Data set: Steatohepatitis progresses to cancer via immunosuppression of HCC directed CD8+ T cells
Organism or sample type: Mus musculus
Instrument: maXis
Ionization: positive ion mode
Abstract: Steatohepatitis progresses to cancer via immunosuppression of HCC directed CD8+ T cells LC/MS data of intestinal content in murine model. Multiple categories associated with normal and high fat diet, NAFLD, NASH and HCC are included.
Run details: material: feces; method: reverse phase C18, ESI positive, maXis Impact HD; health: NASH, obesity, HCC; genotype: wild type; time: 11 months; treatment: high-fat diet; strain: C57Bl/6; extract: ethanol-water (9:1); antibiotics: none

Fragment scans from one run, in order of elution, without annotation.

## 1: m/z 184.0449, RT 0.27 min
179.0391:100 142.0359:50 119.0210:43 161.0273:39 113.9659:33 124.0247:33 101.0097:27 160.0441:27 159.9680:20 143.0196:15

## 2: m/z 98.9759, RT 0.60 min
98.9756:100 87.0497:4

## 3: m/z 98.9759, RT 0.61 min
98.9766:100 77.9948:6

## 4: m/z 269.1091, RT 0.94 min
137.0465:100 269.1086:40 119.0366:21 136.0573:21 182.0787:21 130.9982:16 210.9547:14 210.9384:13 236.0165:13 194.1011:12

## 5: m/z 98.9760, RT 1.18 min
98.9758:100 97.9683:18

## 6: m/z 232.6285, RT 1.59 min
136.0751:100 204.1320:17 84.0836:13 151.0907:10 119.0469:9 147.0418:7 132.1031:7 205.1169:7 170.1393:6 169.1288:6

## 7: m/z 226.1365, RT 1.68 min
136.0752:100 226.1349:31 175.1179:20 119.0497:12 137.0791:7 86.0967:6 91.0550:5 140.0000:5 158.0139:5 116.0734:5

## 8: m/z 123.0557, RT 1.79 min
123.0573:100 113.9608:19 99.9506:17 90.9471:9 113.9468:6 98.9719:5

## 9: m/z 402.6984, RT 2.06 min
402.6996:100 394.1840:51 159.0908:34 394.6853:27 316.1299:26 170.0589:26 130.0642:20 216.0992:16 170.0995:9 147.1112:9

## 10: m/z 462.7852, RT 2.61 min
462.7842:100 312.2247:99 185.1611:87 213.1626:64 86.0985:52 356.7052:41 217.1321:31 307.1812:29 235.1033:27 406.6589:27

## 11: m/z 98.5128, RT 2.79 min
87.0050:100 96.0107:75 86.0108:45 77.9995:13 87.0882:8 90.9473:8

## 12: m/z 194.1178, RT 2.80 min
194.1198:100 135.0407:24 130.9605:20 150.0735:17 136.0401:14 156.9676:14 98.9771:12 127.1099:12 149.9408:10 153.9785:10

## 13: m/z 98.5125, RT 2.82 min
96.0097:100 90.9414:36 87.0019:28

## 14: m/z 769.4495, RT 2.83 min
769.4453:100 203.1031:64 240.1337:30 339.1988:30 357.2159:28 413.2381:21 258.1452:17 211.1488:12 355.2001:11 329.2184:10

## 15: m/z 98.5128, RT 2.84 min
96.0104:100 87.0038:76 78.0022:31

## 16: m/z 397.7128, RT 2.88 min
397.7119:100 218.1482:28 244.1280:28 130.0851:20 120.0815:19 147.1142:19 159.0926:18 145.0639:16 223.0880:16 86.0997:14

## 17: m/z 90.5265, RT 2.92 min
87.0048:100 88.0239:17 88.1309:13 87.6664:9 90.5287:6

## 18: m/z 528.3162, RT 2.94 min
528.3170:100 86.0987:20 308.1696:9 284.1614:9 342.1523:8 262.1462:7 197.1269:7 314.1730:7 199.1823:6 229.1563:6

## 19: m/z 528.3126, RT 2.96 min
528.3194:100 284.1599:24 526.3397:24 86.0971:20 257.1168:20 197.1265:17 195.0887:16 187.1063:16 412.2693:14 274.8308:13

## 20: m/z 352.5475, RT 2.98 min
86.0967:100 120.0800:96 199.1770:34 110.0687:23 130.0923:20 114.0640:20 251.1459:20 188.0707:19 329.6568:19 195.0865:17

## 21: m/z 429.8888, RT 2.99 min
120.0803:100 394.7123:71 261.1511:38 375.2031:37 110.0729:24 395.7086:21 169.0988:20 229.1535:20 212.1050:16 413.2083:15

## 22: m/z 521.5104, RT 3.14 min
507.4976:100 395.4858:17 507.9902:16 399.1563:15 498.4927:14 511.2159:14 167.0898:13 489.7580:13 173.0923:12 263.1359:11

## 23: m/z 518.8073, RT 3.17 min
518.8054:100 509.8042:49 510.3003:27 120.0800:18 270.1474:13 498.4926:13 147.1148:13 510.8002:13 86.0982:12 445.2462:11

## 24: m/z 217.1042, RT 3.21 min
217.1055:100 151.9427:28 202.1373:25 158.1881:18 195.0261:18 116.9870:17 184.1289:15 175.9527:14 149.0099:13 111.9864:12

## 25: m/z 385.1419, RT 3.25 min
180.1026:100 303.1726:69 304.1764:17 116.0672:9 126.0543:9 245.1235:7 124.0781:7 138.0910:6 98.0625:5 273.1230:5

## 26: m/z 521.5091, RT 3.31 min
498.4936:100 507.4945:46 440.7236:29 187.1486:25 86.0992:24 377.4664:21 467.2863:21 508.0146:21 136.0786:21 424.4890:19

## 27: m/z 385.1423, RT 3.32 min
180.1023:100 303.1702:59 304.1710:19 124.0755:12 120.0815:5 305.1899:4 138.0879:4 245.1281:4 162.0954:3 181.1069:3

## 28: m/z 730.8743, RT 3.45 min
730.8712:100 385.2139:17 318.1611:17 665.8320:16 665.3279:16 698.3459:14 187.0702:14 120.0817:13 271.1287:11 666.3202:11

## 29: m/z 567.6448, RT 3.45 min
120.0811:100 567.6465:72 460.7838:45 461.2843:44 395.2029:44 561.6371:43 86.0984:40 296.1379:38 451.7773:37 534.8268:37

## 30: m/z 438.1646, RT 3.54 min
438.1634:100 420.1549:29 229.1572:11 305.0861:11 425.4216:10 323.0948:9 326.2091:9 324.0973:8 376.1561:7 395.6756:7

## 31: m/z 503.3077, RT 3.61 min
503.3045:100 120.0809:63 235.1121:28 446.2730:27 386.7578:17 175.1163:14 386.2572:14 494.3114:14 316.1634:13 277.1350:11

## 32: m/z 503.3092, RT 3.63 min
503.3043:100 120.0843:46 229.1505:37 136.0768:32 446.2702:26 273.1523:23 389.2155:23 217.0952:20 271.1894:20 149.0164:20

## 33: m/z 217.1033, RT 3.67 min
217.1032:100 202.1410:20 157.0102:16 121.0024:12 130.9978:10 177.0058:9 199.1707:9 142.9570:8 164.9824:8 115.9585:8

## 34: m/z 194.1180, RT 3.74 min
194.1141:100 135.0490:24 164.9741:9 146.9959:8 171.9896:8 99.9888:8 148.9943:8 120.0809:7

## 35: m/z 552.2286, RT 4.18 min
552.2329:100 264.0237:20 115.9593:14 282.0286:12 445.2293:12 526.9871:12 537.2745:11 534.2144:11 527.2500:11 481.2419:10

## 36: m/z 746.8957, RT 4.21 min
746.8978:100 227.1753:38 199.1812:19 371.2547:13 556.2422:13 534.2154:12 604.2117:12 745.3864:11 430.1431:11 295.1352:10

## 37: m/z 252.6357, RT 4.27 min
250.1306:100 241.1266:58 223.1183:41 232.1241:22 105.0687:21 164.0894:13 115.0531:13 205.1053:13 165.0040:12 193.0345:10

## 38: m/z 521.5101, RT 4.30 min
498.5089:100 507.4962:69 136.0781:53 518.2892:48 519.1994:43 120.0818:43 174.1037:33 164.9236:31 249.1372:31 510.0062:29

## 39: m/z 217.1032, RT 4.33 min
217.1032:100 162.0228:13 176.0311:13 116.0061:11 174.0262:11 213.0155:11 198.1814:9 177.0171:9 185.1013:9 183.0282:8

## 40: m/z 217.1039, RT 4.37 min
217.1034:100 98.9760:13 174.0252:11 194.9857:11 176.9779:10 122.9827:9 175.0781:9 157.0064:9 179.0746:8 195.1075:8

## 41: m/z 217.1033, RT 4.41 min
217.1021:100 130.1290:16 183.0109:12 205.0242:12 212.9796:12 197.9855:11 201.9297:11 131.0034:10 190.0388:10 161.1410:9

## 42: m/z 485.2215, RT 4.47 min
369.2408:100 387.2535:86 209.1308:46 351.2256:40 195.1206:23 371.2677:22 365.2005:21 347.1707:20 184.0766:19 235.1483:19

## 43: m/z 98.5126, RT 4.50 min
98.5118:100 87.0029:41 95.0103:19 95.5320:11

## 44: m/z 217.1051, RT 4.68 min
217.1041:100 196.0954:14 210.9511:12 159.0076:10 84.9621:9 98.9737:9 152.9427:9 155.9725:8 193.1327:8 201.0183:7

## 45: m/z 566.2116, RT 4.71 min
543.1936:100 445.2263:71 427.2143:70 525.1849:31 544.1993:29 409.2044:27 428.2215:24 446.2309:20 545.1949:8 410.2039:8

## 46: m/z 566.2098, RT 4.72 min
543.1922:100 445.2250:51 427.2155:33 409.2081:23 525.1862:22 544.1957:19 446.2303:15 463.2345:10 428.2227:8 545.1945:7

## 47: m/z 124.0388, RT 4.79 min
124.0392:100 80.0510:6

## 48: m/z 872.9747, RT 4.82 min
447.2690:100 259.1769:38 355.2624:34 448.2730:34 260.1814:21 872.9875:20 328.1235:17 446.2647:17 373.2694:16 449.2831:13

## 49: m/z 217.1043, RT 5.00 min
217.1066:100 177.0046:13 185.1338:13 157.9548:12 98.9750:11 134.8867:10 176.9704:10 193.9776:10 199.1341:10 174.9926:9

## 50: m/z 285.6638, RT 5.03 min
272.1540:100 260.1454:93 251.1383:77 215.1173:76 224.1241:74 242.1331:72 263.1492:64 233.1284:46 206.1112:40 197.1062:24

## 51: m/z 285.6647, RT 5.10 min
224.1248:100 251.1425:100 260.1476:88 263.1535:74 242.1354:70 272.1585:61 215.1174:57 274.1462:52 254.1404:41 203.0572:39

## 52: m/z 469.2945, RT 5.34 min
431.2794:100 447.2460:68 446.2834:53 437.2767:50 355.2638:50 371.2574:40 446.7784:34 429.2318:27 419.2600:26 372.2651:23

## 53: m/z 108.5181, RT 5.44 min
98.5128:100 87.0035:38 97.5152:30 98.5823:14 96.5163:13 96.0097:11 98.6411:8 99.5141:8

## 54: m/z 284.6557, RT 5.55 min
262.1427:100 223.1186:94 232.1192:73 214.1101:32 253.1329:30 273.1493:21 241.1266:21 85.0661:17 205.1096:17 271.1463:16

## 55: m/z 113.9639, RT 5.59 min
113.9622:100 100.9429:5

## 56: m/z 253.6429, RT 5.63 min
233.1320:100 224.1220:71 215.1206:56 251.1418:47 169.0695:40 206.1151:26 196.0918:21 190.0925:20 199.0673:18 109.1013:18

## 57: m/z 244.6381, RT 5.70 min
242.1360:100 233.1294:85 224.1232:63 215.1219:28 206.1146:8 170.0765:6 207.0590:5 107.0776:5 143.0884:5 179.0383:4

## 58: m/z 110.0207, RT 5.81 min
87.0039:100 96.0076:40 96.9069:39 78.0025:38 106.0151:32 97.0290:27 81.0714:25 107.0220:24 98.0132:18

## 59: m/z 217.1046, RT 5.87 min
217.1047:100 119.0023:13 195.0241:13 157.9970:12 183.1239:11 115.9603:10 184.0146:10 192.9070:10 132.9561:9 133.9316:9

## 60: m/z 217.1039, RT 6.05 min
217.1055:100 193.0239:17 99.9769:13 199.0077:11 124.1299:11 167.0291:11 184.0418:11 128.9801:10 152.9276:9 164.0817:9

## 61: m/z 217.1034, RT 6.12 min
217.1026:100 159.0101:18 85.9596:12 140.9997:12 90.9733:11 131.0865:11 151.9407:11 174.9918:11 176.0235:10 169.9516:9

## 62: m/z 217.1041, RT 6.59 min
217.1059:100 151.9360:12 201.8599:12 128.0625:11 194.0031:11 193.0360:9 203.0219:9 122.9577:9 195.0994:9 161.0266:9

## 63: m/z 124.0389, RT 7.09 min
124.0417:100 116.9683:11 78.0314:6 90.9472:4

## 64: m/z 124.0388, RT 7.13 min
124.0408:100 113.9647:19 99.9493:11 84.9690:11 80.0523:8 109.9435:7 114.9667:6

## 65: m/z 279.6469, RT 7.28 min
184.0728:100 136.9319:86 240.1053:47 131.0050:40 254.9526:40 168.9291:38 157.9772:33 192.9134:32 261.2238:31 208.0779:30

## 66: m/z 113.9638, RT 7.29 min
113.9623:100 111.0151:38 100.9451:25 80.9982:24 108.0132:12 99.0026:12 90.9504:12 102.0092:12 84.0626:10 89.9517:10

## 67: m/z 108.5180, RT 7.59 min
98.0140:100 99.0139:92 87.0059:74

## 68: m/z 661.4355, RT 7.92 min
229.1528:100 661.4402:72 230.1565:45 183.1479:18 350.9769:14 246.9294:12 309.1854:12 469.4817:12 477.2698:12 389.1738:11

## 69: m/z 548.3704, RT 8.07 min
184.0734:100 548.3637:71 527.9875:33 545.7690:21 359.3273:20 84.0499:19 425.2121:19 493.2252:17 539.5148:16 288.9475:15

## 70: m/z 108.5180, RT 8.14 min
87.0068:100 93.0216:46 77.9997:44 86.0062:35 105.0061:34 99.9475:32

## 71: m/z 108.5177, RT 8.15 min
96.0107:100 98.0138:82 87.0046:76 90.9974:45 86.0063:41 78.0003:39 80.9426:37

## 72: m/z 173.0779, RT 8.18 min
173.0780:100 154.9619:19 142.9679:12 113.9541:11 131.9055:11 126.9626:11 133.9301:11 130.9654:10 155.9591:10 90.9472:10

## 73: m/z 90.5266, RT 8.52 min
87.0047:100 88.0242:59 88.0057:44 79.0196:13

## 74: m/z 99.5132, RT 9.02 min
87.0068:100 97.0102:100 88.0071:85 96.0054:56 79.0029:34 98.0070:32 92.0055:22 97.0870:18

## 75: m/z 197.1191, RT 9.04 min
149.0108:100 131.0006:61 81.0721:29 112.9893:28 95.0846:20 154.9725:19 167.0203:18 197.1187:16 107.0852:15 165.1629:13

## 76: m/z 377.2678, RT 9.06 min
375.2578:100 355.2568:67 206.1256:62 315.8460:54 118.0475:48 374.7833:48 95.0849:43 374.7484:39 184.0730:33 155.0159:32

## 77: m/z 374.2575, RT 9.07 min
374.2551:100 337.1939:19 369.7964:15 269.1286:12 102.0915:11 195.1211:11 324.7121:11 134.1102:10 355.7581:10 372.2718:10

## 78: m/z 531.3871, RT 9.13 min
531.3847:100 337.2030:28 319.1986:10 362.9347:9 470.2251:9 174.9393:8 511.3940:8 303.2099:8 353.2949:8 186.0358:7

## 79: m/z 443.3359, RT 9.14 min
443.3301:100 184.9538:13 377.2667:12 335.1613:7 273.0620:6 339.2068:6 183.9079:5 334.1670:5 402.2037:5 182.9607:5

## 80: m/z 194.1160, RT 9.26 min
194.1147:100 135.0441:23 150.9927:9 184.1964:9 113.9325:6 152.9358:6 170.9558:5 186.9668:5 152.1157:5 188.9730:4

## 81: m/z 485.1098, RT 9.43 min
485.1156:100 299.0628:26 225.0578:17 380.4176:14 201.1578:13 260.8725:13 482.3645:13 338.3441:12 431.8784:12 93.0710:11

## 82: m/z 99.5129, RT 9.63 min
97.0120:100 87.0057:90 96.0126:42 87.9920:32 78.9990:31 88.1092:10

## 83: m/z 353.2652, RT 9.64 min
353.2687:100 351.2365:49 184.0752:27 331.2989:20 168.8085:18 99.0650:16 343.2894:16 324.3923:14 162.9072:14 232.1255:13

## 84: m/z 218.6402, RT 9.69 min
207.1319:100 149.0106:41 131.0034:34 217.1023:27 167.0224:26 209.0880:14 178.9547:12 93.0633:9 183.1330:8 210.2120:8

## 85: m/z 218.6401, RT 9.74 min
207.1316:100 217.1046:82 131.0009:41 149.0117:41 176.9504:29 153.9332:20 87.9840:16 167.0188:13 151.0422:13 165.1616:13

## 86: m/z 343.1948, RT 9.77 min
343.1947:100 341.2667:62 219.8264:23 111.1098:20 203.1790:20 244.9174:19 189.0083:18 190.9723:17 281.8264:16 317.1953:16

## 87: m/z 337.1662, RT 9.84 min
337.1690:100 335.2047:15 83.0881:14 335.1694:14 150.9850:13 176.9785:11 185.0113:11 205.0184:11 167.0319:11 203.0141:10

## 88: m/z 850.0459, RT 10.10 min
808.0027:100 808.9974:21 689.4115:12 184.0774:11 563.9511:11 387.9847:11 336.3029:10 213.1680:10 675.9839:10 682.5574:9

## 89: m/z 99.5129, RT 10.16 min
88.0053:100 97.0091:62 83.9978:36 83.0777:33

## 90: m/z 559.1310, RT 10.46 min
559.1302:100 373.0967:14 374.0977:10 372.1036:10 301.0622:9 371.0993:8 357.0635:7 225.0517:5 286.0159:5 224.0643:5

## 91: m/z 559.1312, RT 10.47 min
559.1312:100 373.0955:22 357.0714:9 371.1003:9 223.0617:8 372.1000:8 374.0975:8 225.0607:7 299.0681:7 224.0636:7

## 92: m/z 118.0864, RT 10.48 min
118.0855:100 117.9602:11 118.1244:7 116.9691:5

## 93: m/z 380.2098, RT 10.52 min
357.1912:100 339.1800:49 341.1769:32 199.0261:31 358.1982:30 189.0054:29 174.9895:26 337.1646:25 185.0105:23 213.0421:20

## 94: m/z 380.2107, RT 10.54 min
357.1934:100 339.1828:98 359.1934:44 131.0002:23 189.0106:21 341.1781:20 185.0116:17 199.0007:16 358.1937:15 150.9838:14

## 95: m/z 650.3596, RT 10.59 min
650.3615:100 467.7957:22 558.2963:18 569.8327:14 279.0474:14 144.0662:13 578.3548:11 468.2873:10 261.0292:10 647.9629:10

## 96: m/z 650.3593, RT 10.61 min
650.3553:100 552.5413:26 359.2508:25 468.7876:21 194.0256:19 325.0765:18 126.0535:18 289.0125:18 222.0544:16 367.3004:16

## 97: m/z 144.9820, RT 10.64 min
144.9834:100 121.9653:75 123.9636:16 117.9793:16 104.0446:10 132.9651:10 135.9714:10 133.9567:7 131.9522:7 117.9585:6

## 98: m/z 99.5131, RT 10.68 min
89.0031:100 88.0070:84 97.0093:76

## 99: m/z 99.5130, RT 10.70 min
97.0105:100 88.0055:36 77.9991:15 87.0064:13 92.9474:9

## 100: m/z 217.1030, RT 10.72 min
217.1046:100 133.9294:46 151.9387:13 176.9516:11 164.0961:10 134.8856:8 135.9200:8 153.9185:8 176.9702:8 187.0055:7
